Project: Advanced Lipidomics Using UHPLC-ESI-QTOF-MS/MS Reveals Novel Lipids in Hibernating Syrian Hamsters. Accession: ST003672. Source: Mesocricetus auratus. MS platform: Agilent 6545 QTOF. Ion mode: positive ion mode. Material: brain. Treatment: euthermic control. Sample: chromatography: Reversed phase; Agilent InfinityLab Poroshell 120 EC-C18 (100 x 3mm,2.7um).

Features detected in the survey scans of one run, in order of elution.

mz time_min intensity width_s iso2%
226.134 10.07 1.1e3 42 -
1489.102 10.07 5.5e2 5 -
870.520 10.08 1.8e3 13 -
551.632 10.08 1.6e3 23 -
576.470 10.08 1.4e3 26 -
830.506 10.08 1.2e3 13 -
873.493 10.08 6.1e2 14 -
228.195 10.10 5.7e2 37 -
1058.467 10.10 5.5e2 8 -
782.507 10.12 7.6e2 14 -
208.133 10.12 6.6e2 88 -
192.138 10.12 5.7e2 28 -
559.375 10.12 5.4e2 16 -
599.460 10.13 1.6e3 25 -
428.376 10.13 7.0e2 40 -
684.202 10.13 6.8e2 13 -
1002.471 10.13 6.4e2 16 -
1512.098 10.15 1.7e3 9 40
828.502 10.15 9.6e2 22 -
921.518 10.15 9.3e2 16 -
1534.079 10.15 7.8e2 7 -
932.471 10.15 6.0e2 11 -
757.556 10.15 5.9e2 9 -
738.544 10.16 4.0e3 11 -
777.647 10.16 2.4e3 10 -
806.640 10.16 2.0e3 12 -
858.597 10.16 1.4e3 15 -
574.514 10.16 1.3e3 7 -
737.551 10.16 1.3e3 13 -
1082.468 10.16 7.6e2 16 -
715.544 10.16 7.0e2 17 -
457.410 10.16 5.6e2 43 -
344.299 10.16 5.6e2 5 -
1556.063 10.16 5.3e2 4 -
773.625 10.18 2.9e3 8 -
1558.080 10.18 1.7e3 9 47
760.526 10.18 1.2e3 11 -
552.534 10.18 1.2e3 10 -
992.517 10.18 9.0e2 15 -
175.119 10.18 6.8e2 26 -
534.525 10.18 6.7e2 10 -
799.628 10.18 6.7e2 6 -
838.688 10.18 6.1e2 13 -
950.508 10.18 6.1e2 10 -
659.513 10.18 6.1e2 85 -
1578.045 10.18 5.7e2 8 -
894.520 10.20 4.6e3 14 22
1536.097 10.20 3.9e3 9 48
755.608 10.20 3.2e3 21 -
437.352 10.20 3.2e3 12 -
415.273 10.20 2.2e3 11 -
792.622 10.20 2.1e3 11 78
852.509 10.20 1.7e3 13 -
1602.045 10.20 1.3e3 8 52
1580.060 10.20 1.3e3 9 50
558.427 10.20 9.5e2 101 -
287.208 10.20 8.1e2 104 -
830.680 10.20 7.6e2 6 -
864.623 10.20 6.8e2 12 -
729.527 10.20 6.6e2 8 -
585.445 10.20 5.3e2 17 -
149.100 10.20 5.3e2 52 -
1000.464 10.21 2.8e3 16 -
854.506 10.21 2.5e3 15 -
806.508 10.21 1.8e3 10 -
910.509 10.21 1.3e3 16 -
870.477 10.21 1.0e3 15 -
627.533 10.21 9.8e2 14 -
383.269 10.21 9.0e2 13 -
976.522 10.21 8.1e2 15 -
471.323 10.21 8.1e2 12 -
1207.283 10.21 6.5e2 5 -
934.511 10.21 6.5e2 15 -
575.519 10.21 6.1e2 7 -
872.628 10.21 6.1e2 10 -
824.555 10.21 5.7e2 4 -
784.665 10.23 1.8e3 12 -
920.514 10.23 1.5e3 15 -
897.496 10.23 1.3e3 15 -
714.542 10.23 1.3e3 18 -
605.455 10.23 9.6e2 18 -
727.582 10.23 8.8e2 14 -
1016.605 10.23 8.6e2 12 -
1006.743 10.23 7.4e2 7 -
772.622 10.23 7.3e2 25 -
820.521 10.23 6.5e2 14 -
421.361 10.23 6.2e2 48 -
792.671 10.25 3.5e3 13 18
774.541 10.25 1.8e3 18 -
798.540 10.25 1.7e3 15 -
515.347 10.25 8.9e2 16 -
286.232 10.25 7.7e2 105 -
767.603 10.25 7.3e2 13 -
713.533 10.25 6.8e2 15 -
979.497 10.25 6.0e2 16 -
890.638 10.26 3.3e3 13 26
934.601 10.26 3.2e3 12 25
425.336 10.26 6.0e2 11 -
498.488 10.26 5.8e2 12 -
202.180 10.26 5.7e2 36 -
621.520 10.26 5.6e2 42 -
624.603 10.28 7.7e2 12 -
1083.470 10.28 5.4e2 16 -
162.113 10.31 8.9e2 92 -
796.523 10.31 7.8e2 19 -
400.344 10.35 6.1e2 41 -
120.091 10.36 1.7e3 114 -
764.563 10.36 8.5e2 13 -
462.289 10.38 5.9e2 36 -
393.298 10.38 5.6e2 18 -
835.527 10.38 5.5e2 31 -
795.572 10.40 3.2e3 13 -
242.976 10.41 6.7e2 39 -
740.554 10.43 9.1e2 29 -
316.234 10.43 8.7e2 101 -
164.925 10.45 1.0e3 38 -
226.134 10.45 8.5e2 55 -
228.984 10.45 5.3e2 44 -
165.055 10.46 9.0e2 79 -
839.556 10.46 5.4e2 28 -
135.044 10.48 6.9e2 83 -
784.629 10.48 6.1e2 9 -
202.962 10.48 6.0e2 35 -
813.543 10.50 8.2e2 22 -
228.179 10.50 7.9e2 97 -
100.113 10.50 7.3e2 53 -
818.602 10.51 9.2e2 13 -
129.109 10.51 6.7e2 29 -
228.195 10.51 6.0e2 32 -
714.586 10.53 6.7e2 65 -
190.942 10.55 2.5e3 44 -
824.658 10.56 1.9e3 11 -
440.358 10.56 5.8e2 57 -
230.957 10.58 9.9e2 40 -
313.273 10.58 8.0e2 13 -
148.954 10.60 1.3e3 26 -
400.292 10.60 7.0e2 55 -
130.086 10.60 6.3e2 64 -
211.144 10.60 5.5e2 67 -
251.185 10.60 5.5e2 29 -
802.676 10.61 5.1e3 11 15
926.597 10.61 1.2e3 12 -
198.993 10.61 1.0e3 49 -
850.673 10.61 1.0e3 13 -
825.661 10.61 9.7e2 11 -
551.503 10.63 7.6e2 13 -
952.612 10.63 6.9e2 11 -
206.914 10.63 6.5e2 45 -
828.691 10.65 2.3e3 13 18
848.616 10.65 7.2e2 13 -
832.642 10.66 8.7e2 9 -
241.039 10.66 6.8e2 29 -
103.955 10.66 5.7e2 49 -
636.603 10.68 1.4e3 16 -
764.598 10.68 9.5e2 16 -
851.677 10.68 6.9e2 11 -
262.981 10.68 5.6e2 24 -
172.097 10.68 5.6e2 38 -
144.927 10.68 5.3e2 30 -
742.618 10.70 1.0e3 13 -
726.541 10.70 8.9e2 13 -
526.292 10.70 7.9e2 14 -
106.966 10.71 1.6e3 56 -
279.094 10.71 7.6e2 103 -
367.270 10.71 6.8e2 62 -
170.998 10.71 6.7e2 32 -
756.552 10.71 5.5e2 8 -
138.055 10.71 5.4e2 7 -
637.606 10.73 8.6e2 16 -
251.186 10.75 6.6e2 7 -
797.585 10.76 9.7e2 24 -
878.525 10.78 1.3e3 13 -
188.968 10.78 1.2e3 55 -
152.107 10.78 7.7e2 94 -
766.571 10.78 5.5e2 14 -
984.470 10.81 1.1e3 10 -
838.511 10.81 7.3e2 13 -
796.522 10.83 4.9e3 12 -
676.527 10.83 3.3e3 11 -
796.582 10.83 2.0e3 20 -
742.571 10.83 1.3e3 14 -
879.527 10.83 7.5e2 13 -
240.154 10.83 6.8e2 23 -
176.139 10.85 9.6e2 101 -
698.510 10.85 6.6e2 13 -
783.572 10.85 6.2e2 24 -
810.609 10.88 1.9e3 21 -
164.128 10.88 1.6e3 115 -
254.138 10.88 8.1e2 102 -
126.127 10.88 6.1e2 10 -
119.050 10.90 5.5e2 18 -
832.653 10.91 2.1e3 21 -
797.623 10.91 6.4e2 14 -
1000.521 10.91 5.5e2 11 -
811.612 10.93 1.0e3 23 -
860.517 10.93 7.2e2 11 -
577.518 10.93 5.7e2 17 -
862.512 10.95 1.7e3 12 -
778.641 10.95 1.2e3 9 -
178.126 10.95 1.1e3 39 -
928.518 10.95 9.8e2 14 -
1090.473 10.95 7.5e2 13 -
918.514 10.95 7.4e2 16 -
797.666 10.95 6.9e2 7 -
814.516 10.95 6.8e2 12 -
595.531 10.95 5.5e2 16 -
815.635 10.96 5.1e3 13 15
902.525 10.96 3.3e3 12 -
1008.469 10.96 2.3e3 12 -
905.502 10.96 1.0e3 12 -
122.055 10.96 5.7e2 49 -
1552.107 10.96 5.7e2 7 -
814.678 10.98 1.3e3 9 -
202.217 10.98 8.9e2 102 -
338.255 10.98 6.5e2 41 -
878.482 10.98 6.2e2 13 -
796.665 11.00 1.0e3 12 -
477.310 11.00 6.9e2 23 -
210.196 11.01 6.3e2 37 -
192.138 11.01 6.0e2 49 -
906.506 11.01 5.6e2 11 -
894.668 11.03 2.4e3 13 -
870.669 11.03 1.4e3 16 -
807.577 11.03 1.0e3 21 -
169.133 11.03 6.9e2 96 -
357.147 11.05 5.5e2 55 -
658.538 11.06 4.0e3 12 16
699.566 11.06 3.6e3 12 18
814.626 11.06 1.1e3 24 -
858.597 11.06 9.5e2 12 -
178.131 11.06 7.6e2 10 -
680.478 11.06 6.9e2 22 -
1187.351 11.08 3.6e3 9 -
663.494 11.08 3.1e3 12 -
800.617 11.08 2.8e3 18 -
786.681 11.08 1.6e3 9 -
905.542 11.08 1.0e3 11 -
862.525 11.08 8.1e2 6 -
871.672 11.08 7.9e2 18 -
679.471 11.08 6.8e2 12 -
930.535 11.08 6.7e2 11 -
273.185 11.08 5.7e2 52 -
1147.325 11.10 2.6e3 9 72
1146.325 11.10 2.2e3 9 -
1010.484 11.10 1.3e3 12 -
608.609 11.10 1.2e3 18 -
309.227 11.10 9.3e2 110 -
850.591 11.10 8.8e2 13 -
862.632 11.10 8.0e2 11 52
389.259 11.10 7.8e2 86 -
858.669 11.10 6.6e2 16 -
732.552 11.11 2.5e3 14 -
828.658 11.11 1.8e3 13 -
443.345 11.11 1.1e3 63 -
864.527 11.11 1.0e3 12 -
808.663 11.11 8.2e2 7 -
102.092 11.11 8.1e2 113 -
885.672 11.11 7.3e2 4 -
880.494 11.11 5.9e2 12 -
936.617 11.13 1.9e3 8 -
904.540 11.13 1.8e3 14 -
801.621 11.13 1.5e3 17 -
892.654 11.13 1.4e3 8 -
934.454 11.13 9.8e2 10 -
480.309 11.13 9.8e2 21 -
834.679 11.15 3.4e3 7 -
828.510 11.15 2.2e3 12 -
803.574 11.15 1.2e3 11 -
788.496 11.15 9.9e2 19 -
831.485 11.15 7.2e2 14 -
345.232 11.15 6.2e2 63 -
844.501 11.15 6.2e2 8 -
484.410 11.15 5.7e2 15 -
251.184 11.15 5.4e2 15 -
805.580 11.16 2.6e3 14 -
1012.303 11.16 2.5e3 8 82
824.617 11.16 1.5e3 10 -
854.506 11.16 6.6e2 7 -
678.543 11.16 5.7e2 4 -
1053.330 11.18 3.1e3 7 96
371.163 11.18 8.3e2 15 -
419.275 11.20 8.6e2 54 -
502.293 11.20 7.2e2 6 -
413.266 11.20 6.5e2 59 -
876.614 11.21 3.6e3 7 23
592.566 11.21 1.6e3 7 -
879.589 11.21 8.4e2 7 -
272.259 11.21 7.6e2 58 -
129.109 11.21 6.2e2 33 -
358.367 11.21 5.9e2 15 -
838.533 11.23 4.9e3 7 16
770.570 11.23 4.8e3 8 -
841.650 11.23 2.4e3 14 -
610.577 11.23 1.8e3 9 -
461.286 11.23 1.7e3 52 -
792.555 11.23 1.3e3 15 -
828.623 11.23 1.2e3 7 -
892.607 11.23 9.7e2 6 -
740.557 11.23 5.3e2 7 -
920.534 11.25 1.4e3 7 41
388.318 11.25 1.3e3 69 -
361.223 11.25 7.0e2 31 -
343.296 11.26 2.3e3 109 -
689.514 11.26 1.9e3 8 -
515.348 11.26 9.4e2 18 -
936.531 11.26 8.8e2 11 -
559.380 11.26 6.7e2 20 -
586.465 11.26 6.2e2 12 -
440.359 11.26 6.0e2 6 -
896.685 11.28 5.3e3 7 19
437.352 11.28 3.5e3 12 -
725.583 11.28 2.6e3 7 -
415.274 11.28 2.6e3 9 -
902.629 11.28 2.2e3 7 -
960.469 11.28 1.8e3 11 -
814.512 11.28 1.8e3 9 -
758.568 11.28 1.3e3 10 -
857.501 11.28 1.3e3 12 -
842.597 11.28 1.2e3 14 -
843.612 11.28 8.3e2 4 -
462.292 11.28 7.7e2 32 -
711.588 11.28 7.2e2 15 -
383.270 11.28 6.7e2 20 -
616.470 11.28 5.4e2 18 -
818.637 11.30 2.5e3 8 -
1456.108 11.30 2.5e3 7 43
684.557 11.30 2.4e3 9 -
636.592 11.30 1.6e3 7 -
618.577 11.30 1.5e3 6 -
741.598 11.30 1.4e3 14 -
775.632 11.30 1.4e3 11 -
880.524 11.30 1.3e3 12 -
870.519 11.30 1.3e3 10 -
666.637 11.30 1.3e3 15 -
952.523 11.30 1.2e3 11 -
1478.089 11.30 1.2e3 7 -
792.620 11.30 9.6e2 12 -
416.373 11.30 6.3e2 10 -
559.432 11.30 5.8e2 30 -
854.525 11.31 4.6e3 10 16
783.643 11.31 3.9e3 8 -
1480.106 11.31 3.7e3 5 41
705.561 11.31 3.1e3 10 -
1524.070 11.31 2.0e3 7 68
766.516 11.31 1.8e3 8 -
812.516 11.31 1.2e3 8 -
756.577 11.31 1.1e3 16 -
1500.071 11.31 1.1e3 6 -
1522.054 11.31 9.4e2 5 -
713.565 11.31 8.5e2 22 -
457.410 11.31 8.0e2 40 -
587.538 11.31 8.0e2 5 -
824.695 11.31 7.4e2 4 -
228.196 11.31 7.3e2 31 -
336.311 11.31 7.0e2 38 -
466.369 11.31 6.4e2 11 -
613.511 11.31 6.4e2 18 -
1502.088 11.33 2.0e3 6 100
782.571 11.33 2.0e3 8 -
790.513 11.33 1.4e3 6 -
1546.055 11.33 1.2e3 5 99
699.551 11.33 7.6e2 6 -
878.525 11.35 3.5e3 8 -
725.676 11.35 2.1e3 6 -
726.539 11.35 2.1e3 10 -
711.661 11.35 1.6e3 5 -
894.519 11.35 1.2e3 9 -
692.664 11.35 9.9e2 4 -
739.693 11.35 7.8e2 5 -
836.524 11.35 7.4e2 5 -
338.255 11.35 6.1e2 9 -
667.667 11.36 2.2e3 4 -
670.536 11.36 2.1e3 7 -
686.536 11.36 1.1e3 6 -
984.469 11.36 1.0e3 7 -
610.515 11.36 8.3e2 4 -
976.522 11.36 8.0e2 7 -
611.606 11.36 7.7e2 5 -
498.401 11.36 5.7e2 20 -
435.266 11.38 1.8e3 95 -
1205.038 11.38 1.5e3 4 -
355.368 11.38 7.7e2 43 -
904.526 11.38 6.1e2 6 -
675.566 11.40 3.7e3 6 -
617.513 11.40 1.9e3 6 -
599.502 11.40 1.3e3 5 -
106.966 11.40 7.6e2 9 -
802.686 11.40 7.3e2 4 -
670.625 11.40 6.7e2 4 -
165.965 11.40 6.4e2 7 -
457.288 11.40 6.3e2 20 -
673.523 11.40 5.8e2 4 -
655.470 11.41 3.8e3 6 23
870.669 11.41 2.1e3 6 -
431.392 11.41 1.6e3 417 -
313.274 11.41 1.4e3 7 -
629.503 11.41 8.2e2 22 -
358.367 11.41 8.2e2 11 -
816.574 11.41 7.8e2 9 -
371.162 11.41 7.8e2 12 -
